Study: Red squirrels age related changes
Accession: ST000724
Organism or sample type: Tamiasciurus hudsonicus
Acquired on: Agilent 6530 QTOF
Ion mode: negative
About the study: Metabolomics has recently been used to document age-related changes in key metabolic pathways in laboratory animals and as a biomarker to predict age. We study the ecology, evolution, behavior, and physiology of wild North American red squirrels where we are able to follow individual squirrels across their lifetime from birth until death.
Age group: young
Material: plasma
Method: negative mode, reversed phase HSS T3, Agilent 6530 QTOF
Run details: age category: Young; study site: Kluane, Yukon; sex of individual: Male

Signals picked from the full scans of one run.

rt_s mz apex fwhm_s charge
1360 639.386 1.3e3 6 -
1360 373.311 1.2e3 5 -
1360 684.411 4.9e3 3 1
1360 941.663 2.4e3 2 -
1361 633.492 7.4e3 3 1
1361 450.303 2.2e3 6 -
1361 430.145 1.7e3 4 -
1361 708.648 1.5e3 17 1
1361 285.244 1.4e3 3 -
1361 449.150 1.4e3 3 -
1361 355.285 2.4e3 3 -
1361 634.372 1.8e3 3 -
1362 596.357 2.7e3 3 -
1362 255.232 2.2e3 3 -
1362 287.222 2.1e3 3 -
1362 283.264 1.8e3 4 -
1362 828.502 1.7e3 3 -
1363 610.374 6.6e3 3 1
1363 654.311 4.6e3 6 1
1363 587.504 4.0e3 3 1
1363 309.205 3.3e3 2 -
1363 548.298 3.0e3 3 -
1363 573.490 2.8e3 2 1
1363 802.485 1.4e3 3 -
1363 389.150 1.4e3 2 -
1363 637.357 5.6e3 3 -
1363 659.505 3.1e3 3 1
1363 766.452 2.1e3 8 -
1363 854.547 1.9e3 4 -
1363 816.484 1.6e3 8 -
1363 550.350 1.5e3 3 -
1364 299.259 6.2e3 3 -
1364 395.223 5.8e3 3 -
1364 868.538 4.1e3 12 1
1364 476.189 3.3e3 2 -
1364 842.506 2.8e3 12 1
1364 477.185 1.6e3 6 -
1364 710.423 7.7e3 4 1
1364 754.450 7.1e3 3 1
1364 943.635 6.7e3 2 1
1364 734.425 5.5e3 3 1
1364 685.405 4.8e3 3 -
1364 690.407 3.1e3 3 1
1364 403.159 3.0e3 3 -
1364 650.523 3.0e3 3 -
1364 626.326 2.1e3 3 -
1364 758.446 1.5e3 4 -
1364 624.392 1.3e3 4 -
1364 805.485 1.3e3 9 -
1365 826.587 7.7e3 4 -
1365 433.332 4.0e3 10 -
1365 716.423 1.5e3 4 -
1365 800.478 1.4e3 11 -
1365 989.668 1.3e3 2 -
1365 321.175 4.2e3 5 1
1365 431.316 4.1e3 4 1
1365 419.315 3.1e3 5 1
1365 394.266 3.1e3 2 -
1365 399.143 2.8e3 3 -
1365 748.446 2.6e3 5 -
1365 658.391 2.5e3 5 -
1365 340.212 2.1e3 3 -
1365 907.671 1.7e3 3 -
1365 760.443 1.7e3 12 -
1365 443.293 1.6e3 5 -
1365 451.341 1.5e3 3 -
1365 455.325 1.3e3 6 -
1366 415.208 8.0e3 3 -
1366 700.404 7.1e3 4 1
1366 883.674 5.4e3 3 1
1366 369.243 3.4e3 5 -
1366 400.131 3.2e3 2 -
1366 459.297 3.1e3 4 -
1366 829.603 2.7e3 4 -
1366 507.328 2.6e3 4 -
1366 382.260 2.6e3 4 -
1366 689.422 2.3e3 5 -
1366 658.386 2.2e3 5 -
1366 640.405 2.1e3 2 -
1366 990.681 2.0e3 4 1
1366 639.416 2.0e3 3 -
1366 676.408 1.9e3 4 1
1366 725.585 1.9e3 5 1
1366 405.180 1.8e3 4 -
1366 659.397 1.8e3 4 -
1366 453.355 1.7e3 8 -
1366 820.384 1.6e3 3 -
1366 442.159 1.6e3 3 -
1366 976.676 1.6e3 3 -
1366 660.397 1.6e3 9 -
1366 275.168 1.4e3 6 -
1366 506.326 7.4e3 3 1
1366 662.403 7.3e3 6 -
1366 663.399 6.2e3 5 -
1366 466.169 4.6e3 7 1
1366 790.518 4.2e3 3 1
1366 684.419 3.5e3 4 -
1366 409.189 2.8e3 4 -
1366 584.350 2.6e3 2 -
1366 717.440 2.0e3 5 -
